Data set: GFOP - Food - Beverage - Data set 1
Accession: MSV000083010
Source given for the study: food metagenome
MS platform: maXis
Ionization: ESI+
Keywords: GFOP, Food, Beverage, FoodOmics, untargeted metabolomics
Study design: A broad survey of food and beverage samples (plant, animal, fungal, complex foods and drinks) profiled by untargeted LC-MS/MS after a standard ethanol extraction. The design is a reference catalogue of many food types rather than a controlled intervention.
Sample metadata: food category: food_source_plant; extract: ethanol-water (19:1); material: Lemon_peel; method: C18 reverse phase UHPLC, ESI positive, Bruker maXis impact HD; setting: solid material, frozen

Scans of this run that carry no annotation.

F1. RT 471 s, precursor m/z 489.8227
487.3583 100
121.0639 60
177.1118 56
261.2214 50
165.0935 49
89.0612 45
133.0835 43
231.0282 40
407.2027 40
262.2244 38
147.0792 34
363.1810 29
451.2295 26
155.0093 25
305.2594 25
144.0776 22

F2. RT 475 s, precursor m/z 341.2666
341.2671 100
203.0354 15
229.0529 4
215.0337 3
95.0864 3
163.0747 2
105.0331 2
147.0446 2

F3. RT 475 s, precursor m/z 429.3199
429.3189 100
324.3291 1
426.7542 1

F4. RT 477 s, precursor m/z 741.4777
741.4767 100
133.0873 1
306.2521 1

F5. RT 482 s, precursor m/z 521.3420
521.3445 100
184.0734 2
518.3092 2
121.0657 1
518.8147 1
421.2199 1
133.0845 1
381.1900 1
142.0608 1
155.0696 1
275.2366 1
451.2277 1
519.3178 1
319.2632 1
171.0616 1
243.1197 1
407.2061 1

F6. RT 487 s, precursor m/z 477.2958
477.3018 100
474.2849 37
474.7892 21
121.0648 13
475.2904 11
89.0615 7
275.2380 7
133.0867 5
451.2281 5
375.1998 5
177.1129 4
86.0984 4
124.0848 4
227.1710 4
277.0959 3
383.2775 3
452.7752 3
135.0816 3
147.0808 3
186.0873 3

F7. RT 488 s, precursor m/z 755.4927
755.4929 100
133.0861 1
752.5423 1
320.2688 1
276.2389 1

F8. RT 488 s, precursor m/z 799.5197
799.5196 100
796.5708 1
133.0855 1
319.2648 1
320.2663 1
275.2363 1

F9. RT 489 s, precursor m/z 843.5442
843.5460 100
133.0865 1
840.5992 1
319.2619 1
276.2413 1
275.2370 1
320.2680 1
839.5931 1
177.1135 1

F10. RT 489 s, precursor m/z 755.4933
755.4930 100
133.0860 1
752.5375 1
320.2669 1
276.2406 1

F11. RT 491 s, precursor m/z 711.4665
711.4662 100
184.0729 1
133.0869 1

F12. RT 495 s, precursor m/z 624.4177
622.0297 100
624.4174 26
540.0074 10
477.9904 4
558.0176 3
475.9950 2
393.9723 2

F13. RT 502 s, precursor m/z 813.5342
813.5353 100
133.0858 1
810.5861 1
333.2794 1
334.2846 1
809.5826 1
290.2564 1
289.2532 1
177.1128 1

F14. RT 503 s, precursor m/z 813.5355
813.5352 100
133.0859 1
810.5849 1
334.2823 1
809.5849 1
333.2804 1
290.2560 1
289.2528 1

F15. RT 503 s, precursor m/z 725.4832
725.4824 100
723.4661 1

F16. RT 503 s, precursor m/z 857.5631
857.5612 100
133.0860 1
854.6111 1
853.6073 1
334.2817 1
333.2791 1
289.2531 1
290.2564 1
177.1125 1
89.0604 1

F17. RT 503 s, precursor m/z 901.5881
901.5878 100
897.6321 2
133.0862 2
898.6387 2
334.2848 1
333.2793 1
177.1121 1
289.2535 1
89.0600 1
290.2570 1
899.6407 1

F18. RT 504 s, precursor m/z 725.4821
725.4825 100

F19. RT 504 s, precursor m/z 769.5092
769.5085 100
766.5597 1

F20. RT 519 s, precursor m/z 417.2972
417.2977 100
414.3268 32
415.3308 15
249.1081 5
236.9981 4

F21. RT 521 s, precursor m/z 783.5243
783.5244 100
184.0737 7
780.5679 1
133.0852 1
348.3002 1

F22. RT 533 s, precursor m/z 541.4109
303.2690 100
121.0634 29
89.0587 27
149.0959 26
304.2697 26
165.0909 21
133.0855 21
397.3704 18
398.3719 17
539.3047 15
347.2987 14
147.0856 10
97.1050 10
348.3019 9
147.1178 9

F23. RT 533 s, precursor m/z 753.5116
753.5129 100
751.4985 9
184.0722 1
750.5239 1
595.4648 1
133.0843 1

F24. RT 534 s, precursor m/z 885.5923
885.5933 100
882.6462 1
883.5792 1
362.3195 1
881.6494 1
133.0876 1
177.1125 1
317.2853 1
361.3052 1
89.0610 1
882.5467 1

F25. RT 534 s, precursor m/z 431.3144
431.3135 100
429.2728 12

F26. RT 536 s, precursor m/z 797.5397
797.5398 100
184.0734 6
795.5258 2
778.5409 1
794.5844 1
613.4505 1
133.0867 1
362.3146 1
277.1794 1
177.1145 1
361.3116 1
777.5612 1
185.0743 1
318.2878 1
363.3157 1
614.4453 1

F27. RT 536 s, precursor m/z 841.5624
841.5653 100
133.0851 1
838.6105 1
837.6145 1
362.3114 1
341.3077 1
361.3111 1
184.0714 1
839.5366 1
839.6285 1
335.2608 1
177.1107 1
318.2859 1
317.2819 1

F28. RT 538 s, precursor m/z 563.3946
563.3925 100
560.4232 48
561.4148 30
423.3853 4
559.4207 3
560.3449 2
282.2819 1

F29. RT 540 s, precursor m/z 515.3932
515.3927 100
184.0750 1
303.2692 1
512.3026 1

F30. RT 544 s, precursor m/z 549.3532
549.3513 100
547.3624 12
133.0862 4
546.3795 3
247.1455 2
309.2819 2
298.2758 2
495.2584 2
177.1202 2
89.0615 2
